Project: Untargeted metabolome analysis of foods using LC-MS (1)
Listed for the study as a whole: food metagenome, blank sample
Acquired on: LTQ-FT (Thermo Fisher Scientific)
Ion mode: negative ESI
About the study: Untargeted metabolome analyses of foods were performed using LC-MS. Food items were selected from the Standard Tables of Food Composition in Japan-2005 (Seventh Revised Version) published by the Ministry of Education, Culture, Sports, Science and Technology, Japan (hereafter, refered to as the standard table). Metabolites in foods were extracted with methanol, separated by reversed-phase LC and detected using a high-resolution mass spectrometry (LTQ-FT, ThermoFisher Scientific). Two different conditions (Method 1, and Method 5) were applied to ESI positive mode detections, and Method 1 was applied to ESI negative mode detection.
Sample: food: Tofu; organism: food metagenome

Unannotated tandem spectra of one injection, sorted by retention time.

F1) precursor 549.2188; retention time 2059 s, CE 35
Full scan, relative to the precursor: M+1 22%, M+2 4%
No.	m/z	norm. int. [%]
1	163.100	3
2	178.918	8
3	207.096	19
4	221.036	30
5	369.116	7
6	387.272	60
7	449.371	6
8	503.132	5
9	531.222	100
10	532.266	7

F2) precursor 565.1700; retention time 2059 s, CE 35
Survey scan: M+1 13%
No.	m/z	norm. int. [%]
1	419.222	48
2	420.204	85
3	421.168	100
4	461.314	16
5	462.272	36
6	463.180	45
7	501.976	12
8	503.268	13

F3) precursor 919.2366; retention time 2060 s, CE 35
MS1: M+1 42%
No.	m/z	norm. int. [%]
1	528.981	39
2	563.526	52
3	612.947	77
4	614.145	63
5	617.317	46
6	759.971	49
7	819.555	43
8	855.507	39
9	856.394	56
10	897.161	100

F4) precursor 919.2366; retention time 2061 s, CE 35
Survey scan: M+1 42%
No.	m/z	norm. int. [%]
1	454.837	26
2	487.217	26
3	616.416	38
4	738.089	27
5	758.468	35
6	778.031	69
7	837.471	22
8	851.732	68
9	889.354	56
10	901.594	100

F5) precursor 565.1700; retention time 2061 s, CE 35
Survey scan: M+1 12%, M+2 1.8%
No.	m/z	norm. int. [%]
1	419.263	48
2	420.254	100
3	421.208	73
4	461.194	12
5	462.222	41
6	463.278	30
7	502.105	8
8	503.258	12

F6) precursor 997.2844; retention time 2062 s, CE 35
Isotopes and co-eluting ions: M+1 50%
No.	m/z	norm. int. [%]
1	325.225	18
2	554.349	29
3	616.756	25
4	641.017	100
5	684.903	18
6	727.185	27
7	796.682	49
8	953.255	25
9	970.977	38
10	979.446	42

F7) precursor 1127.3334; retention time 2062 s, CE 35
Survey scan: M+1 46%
No.	m/z	norm. int. [%]
1	589.551	8
2	734.002	14
3	751.578	50
4	1011.592	22
5	1091.896	10
6	1093.575	11
7	1096.825	9
8	1097.534	11
9	1108.490	100
10	1109.721	74

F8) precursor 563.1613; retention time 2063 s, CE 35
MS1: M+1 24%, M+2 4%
No.	m/z	norm. int. [%]
1	419.222	44
2	420.229	91
3	421.203	100
4	461.267	14
5	462.243	26
6	463.182	45
7	502.256	6
8	503.252	10

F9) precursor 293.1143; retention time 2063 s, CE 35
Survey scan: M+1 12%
No.	m/z	norm. int. [%]
1	127.932	100
2	130.910	3
3	164.013	4
4	257.210	8
5	275.114	89

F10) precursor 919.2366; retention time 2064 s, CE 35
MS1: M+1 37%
No.	m/z	norm. int. [%]
1	354.975	47
2	562.863	80
3	609.301	46
4	616.081	53
5	626.797	34
6	861.997	65
7	889.543	29
8	901.287	43
9	902.313	100
10	904.406	80

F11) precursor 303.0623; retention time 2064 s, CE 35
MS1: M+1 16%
No.	m/z	norm. int. [%]
1	114.936	6
2	144.025	3
3	187.032	13
4	187.995	12
5	215.126	3
6	241.074	32
7	259.067	100
8	285.039	7

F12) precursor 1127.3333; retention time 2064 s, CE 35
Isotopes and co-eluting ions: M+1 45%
No.	m/z	norm. int. [%]
1	462.113	20
2	734.597	26
3	958.901	51
4	992.428	23
5	1011.920	14
6	1029.450	15
7	1062.404	33
8	1091.657	14
9	1108.686	100
10	1109.724	51

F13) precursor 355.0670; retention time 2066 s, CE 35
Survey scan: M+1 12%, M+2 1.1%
No.	m/z	norm. int. [%]
1	147.010	4
2	173.009	3
3	190.953	100
4	209.001	35
5	337.124	12

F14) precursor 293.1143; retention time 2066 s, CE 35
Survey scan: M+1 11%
No.	m/z	norm. int. [%]
1	128.021	100
2	164.068	3
3	257.164	6
4	275.108	84

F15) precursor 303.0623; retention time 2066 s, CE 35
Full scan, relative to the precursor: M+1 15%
No.	m/z	norm. int. [%]
1	114.964	8
2	144.090	3
3	187.010	14
4	188.079	9
5	215.118	3
6	241.083	35
7	259.080	100
8	285.046	7

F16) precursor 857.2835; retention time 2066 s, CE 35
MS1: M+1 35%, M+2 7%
No.	m/z	norm. int. [%]
1	433.310	27
2	615.574	36
3	625.273	37
4	654.308	63
5	759.661	35
6	806.601	25
7	813.051	71
8	827.809	50
9	834.918	100
10	838.655	77

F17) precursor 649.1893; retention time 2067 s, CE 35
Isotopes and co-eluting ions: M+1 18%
No.	m/z	norm. int. [%]
1	355.049	33
2	444.391	33
3	488.425	37
4	489.257	54
5	533.265	92
6	547.252	35
7	603.197	96
8	604.364	100
9	630.489	39
10	631.314	51

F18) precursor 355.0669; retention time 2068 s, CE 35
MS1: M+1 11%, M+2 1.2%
No.	m/z	norm. int. [%]
1	146.962	4
2	173.040	2
3	191.024	100
4	208.988	32
5	337.112	11

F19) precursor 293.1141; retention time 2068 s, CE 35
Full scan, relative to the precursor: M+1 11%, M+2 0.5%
No.	m/z	norm. int. [%]
1	127.942	100
2	164.012	4
3	257.140	7
4	275.115	81

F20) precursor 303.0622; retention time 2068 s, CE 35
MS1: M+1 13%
No.	m/z	norm. int. [%]
1	114.978	6
2	144.070	3
3	187.063	12
4	188.013	11
5	215.170	3
6	241.117	31
7	259.061	100
8	285.003	7

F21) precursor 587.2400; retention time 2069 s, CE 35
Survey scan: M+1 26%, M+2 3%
No.	m/z	norm. int. [%]
1	257.153	3
2	275.178	12
3	293.145	100
4	461.231	3

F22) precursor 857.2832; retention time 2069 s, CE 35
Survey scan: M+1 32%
No.	m/z	norm. int. [%]
1	697.199	26
2	706.346	42
3	804.186	23
4	812.860	28
5	813.557	68
6	827.378	29
7	834.544	100
8	835.288	26
9	838.782	71
10	839.512	24

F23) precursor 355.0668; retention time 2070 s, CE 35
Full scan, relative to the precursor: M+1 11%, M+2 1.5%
No.	m/z	norm. int. [%]
1	128.991	2
2	147.037	4
3	190.951	100
4	209.027	34
5	337.085	10

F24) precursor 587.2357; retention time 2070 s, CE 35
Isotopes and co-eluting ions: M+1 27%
No.	m/z	norm. int. [%]
1	257.091	3
2	275.215	10
3	293.198	100

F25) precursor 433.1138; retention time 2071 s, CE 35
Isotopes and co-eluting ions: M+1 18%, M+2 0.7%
No.	m/z	norm. int. [%]
1	285.214	3
2	313.190	100
3	343.198	32
4	415.148	8

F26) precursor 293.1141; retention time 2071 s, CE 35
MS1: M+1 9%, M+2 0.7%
No.	m/z	norm. int. [%]
1	127.922	100
2	128.977	29
3	130.916	6
4	164.023	4
5	257.225	4
6	258.189	5
7	275.076	48
8	276.126	74

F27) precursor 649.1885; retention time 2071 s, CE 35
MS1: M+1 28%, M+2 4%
No.	m/z	norm. int. [%]
1	293.192	31
2	354.654	31
3	355.262	100
4	489.322	50
5	532.677	27
6	533.428	34
7	591.942	28
8	604.380	90
9	630.888	61
10	631.550	39

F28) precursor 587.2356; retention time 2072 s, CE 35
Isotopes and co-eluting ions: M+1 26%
No.	m/z	norm. int. [%]
1	257.153	3
2	275.213	11
3	293.222	100

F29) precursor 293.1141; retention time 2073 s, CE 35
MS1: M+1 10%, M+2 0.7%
No.	m/z	norm. int. [%]
1	127.945	100
2	128.973	16
3	131.067	4
4	257.048	3
5	258.209	2
6	275.148	85
7	276.209	36

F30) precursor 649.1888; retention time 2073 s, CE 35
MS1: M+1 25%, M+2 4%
No.	m/z	norm. int. [%]
1	355.195	100
2	489.537	26
3	502.314	13
4	533.432	57
5	586.290	15
6	603.225	16
7	604.387	61
8	605.380	19
9	611.704	13
10	630.683	23

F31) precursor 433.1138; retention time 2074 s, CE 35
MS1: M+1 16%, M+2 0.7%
No.	m/z	norm. int. [%]
1	285.167	3
2	313.208	100
3	343.115	34
4	415.266	9

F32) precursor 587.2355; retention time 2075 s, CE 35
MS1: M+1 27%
No.	m/z	norm. int. [%]
1	257.213	2
2	275.072	8
3	293.152	100

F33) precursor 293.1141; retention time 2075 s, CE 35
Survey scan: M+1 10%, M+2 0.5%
No.	m/z	norm. int. [%]
1	127.915	100
2	128.898	23
3	131.100	3
4	164.055	2
5	257.208	3
6	258.236	3
7	275.080	65
8	276.200	53

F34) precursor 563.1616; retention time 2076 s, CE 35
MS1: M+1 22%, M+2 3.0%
No.	m/z	norm. int. [%]
1	419.202	100
2	461.146	37
3	501.287	10

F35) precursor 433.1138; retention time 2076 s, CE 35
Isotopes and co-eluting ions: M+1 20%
No.	m/z	norm. int. [%]
1	285.161	3
2	313.097	100
3	343.139	31
4	355.189	3
5	415.243	9

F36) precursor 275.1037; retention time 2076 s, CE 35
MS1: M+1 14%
No.	m/z	norm. int. [%]
1	108.936	11
2	126.913	100
3	146.955	13
4	164.036	2
5	231.084	13
6	257.094	26

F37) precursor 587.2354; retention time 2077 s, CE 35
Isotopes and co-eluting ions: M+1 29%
No.	m/z	norm. int. [%]
1	257.155	3
2	275.124	10
3	293.144	100

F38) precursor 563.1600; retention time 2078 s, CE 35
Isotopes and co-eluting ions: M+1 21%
No.	m/z	norm. int. [%]
1	419.178	100
2	461.169	41
3	501.267	9

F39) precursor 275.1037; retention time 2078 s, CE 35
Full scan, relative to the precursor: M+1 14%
No.	m/z	norm. int. [%]
1	108.911	9
2	126.921	100
3	146.893	15
4	231.131	13
5	257.191	25

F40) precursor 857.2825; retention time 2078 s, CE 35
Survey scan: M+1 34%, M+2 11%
No.	m/z	norm. int. [%]
1	391.187	64
2	525.403	32
3	563.207	68
4	581.257	48
5	624.580	99
6	659.530	36
7	677.274	100
8	806.703	83
9	825.528	82
10	838.869	75

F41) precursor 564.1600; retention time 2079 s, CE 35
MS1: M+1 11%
No.	m/z	norm. int. [%]
1	419.198	100
2	420.308	17
3	461.162	36
4	462.176	8
5	501.171	9
6	502.179	2

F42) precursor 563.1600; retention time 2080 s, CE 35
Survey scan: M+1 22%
No.	m/z	norm. int. [%]
1	419.184	100
2	461.168	43
3	501.206	9

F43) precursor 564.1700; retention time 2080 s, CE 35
No.	m/z	norm. int. [%]
1	419.158	100
2	420.192	23
3	461.166	38
4	462.242	9
5	501.135	8
6	502.217	2

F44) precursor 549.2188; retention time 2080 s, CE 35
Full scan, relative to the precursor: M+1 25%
No.	m/z	norm. int. [%]
1	163.060	14
2	179.018	12
3	207.064	21
4	221.096	30
5	224.978	5
6	369.401	9
7	387.309	83
8	419.490	6
9	530.239	8
10	531.269	100

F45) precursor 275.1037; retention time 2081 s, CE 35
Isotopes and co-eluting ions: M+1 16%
No.	m/z	norm. int. [%]
1	108.916	10
2	126.949	100
3	146.977	11
4	231.095	13
5	257.083	34

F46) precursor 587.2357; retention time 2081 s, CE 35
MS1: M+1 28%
No.	m/z	norm. int. [%]
1	258.208	5
2	275.228	7
3	276.190	12
4	293.304	100
5	294.133	75
6	295.169	20
7	346.925	8
8	553.164	5
9	570.477	5
10	571.318	5

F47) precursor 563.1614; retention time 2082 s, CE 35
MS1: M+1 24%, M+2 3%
No.	m/z	norm. int. [%]
1	419.202	100
2	420.187	18
3	461.200	35
4	462.171	7
5	501.192	8
6	502.249	2

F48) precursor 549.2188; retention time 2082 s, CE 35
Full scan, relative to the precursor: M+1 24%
No.	m/z	norm. int. [%]
1	163.209	7
2	178.952	7
3	207.120	16
4	220.982	15
5	369.281	12
6	387.239	53
7	388.301	3
8	429.266	3
9	531.277	100
10	532.292	7

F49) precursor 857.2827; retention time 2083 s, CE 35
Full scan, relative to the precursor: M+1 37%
No.	m/z	norm. int. [%]
1	548.273	50
2	556.427	79
3	565.076	74
4	709.494	33
5	760.831	100
6	801.258	58
7	813.425	57
8	835.673	72
9	839.444	60
10	840.298	30

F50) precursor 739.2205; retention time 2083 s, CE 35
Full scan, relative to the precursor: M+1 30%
No.	m/z	norm. int. [%]
1	268.196	32
2	444.171	31
3	445.103	55
4	518.330	39
5	593.860	52
6	693.259	61
7	694.574	67
8	695.275	100
9	721.692	72
10	722.741	97

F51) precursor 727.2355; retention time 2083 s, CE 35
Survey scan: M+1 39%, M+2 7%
No.	m/z	norm. int. [%]
1	293.155	3
2	313.179	17
3	343.065	8
4	433.261	100
5	680.435	3
6	682.425	3
7	689.252	2
8	694.003	2
9	700.915	2
10	709.829	12

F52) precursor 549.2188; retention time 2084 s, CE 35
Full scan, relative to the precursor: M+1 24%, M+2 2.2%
No.	m/z	norm. int. [%]
1	161.043	4
2	163.095	7
3	178.946	8
4	207.112	18
5	221.122	16
6	225.210	5
7	369.155	8
8	387.228	73
9	531.311	100
10	532.368	8

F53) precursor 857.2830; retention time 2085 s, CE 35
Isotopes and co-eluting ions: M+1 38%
No.	m/z	norm. int. [%]
1	317.104	36
2	647.875	100
3	689.497	39
4	781.013	33
5	793.546	33
6	801.481	100
7	813.453	76
8	814.303	36
9	817.326	50
10	840.129	42

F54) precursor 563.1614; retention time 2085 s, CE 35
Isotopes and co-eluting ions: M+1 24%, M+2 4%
No.	m/z	norm. int. [%]
1	419.158	45
2	420.257	100
3	421.192	79
4	461.172	11
5	462.233	37
6	463.162	37
7	502.201	7
8	503.270	9

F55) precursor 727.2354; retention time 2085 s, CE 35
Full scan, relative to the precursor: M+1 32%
No.	m/z	norm. int. [%]
1	285.255	2
2	313.177	8
3	343.131	4
4	433.145	100
5	709.416	12

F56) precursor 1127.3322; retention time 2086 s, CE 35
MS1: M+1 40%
No.	m/z	norm. int. [%]
1	419.212	47
2	576.403	29
3	737.523	29
4	975.473	100
5	1007.807	22
6	1082.419	21
7	1083.373	23
8	1096.703	74
9	1108.664	61
10	1109.819	26

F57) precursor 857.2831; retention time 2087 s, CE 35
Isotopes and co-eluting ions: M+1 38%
No.	m/z	norm. int. [%]
1	328.187	39
2	348.053	38
3	565.144	39
4	587.248	38
5	666.806	100
6	695.268	52
7	826.318	87
8	836.067	87
9	839.353	62
10	842.481	43

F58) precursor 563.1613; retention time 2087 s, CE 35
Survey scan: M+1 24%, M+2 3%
No.	m/z	norm. int. [%]
1	419.234	51
2	420.289	96
3	421.178	100
4	461.168	15
5	462.185	33
6	463.238	38
7	501.241	2
8	502.337	8
9	503.190	10

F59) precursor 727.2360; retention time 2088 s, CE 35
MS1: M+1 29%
No.	m/z	norm. int. [%]
1	285.288	3
2	313.192	18
3	343.166	3
4	433.131	100
5	502.582	3
6	533.240	2
7	681.413	3
8	686.090	3
9	695.109	3
10	709.678	6

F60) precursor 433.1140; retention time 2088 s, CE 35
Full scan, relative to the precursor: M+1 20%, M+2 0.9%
No.	m/z	norm. int. [%]
1	285.194	2
2	313.168	100
3	314.136	16
4	343.120	31
5	344.176	6
6	355.281	2
7	415.188	9
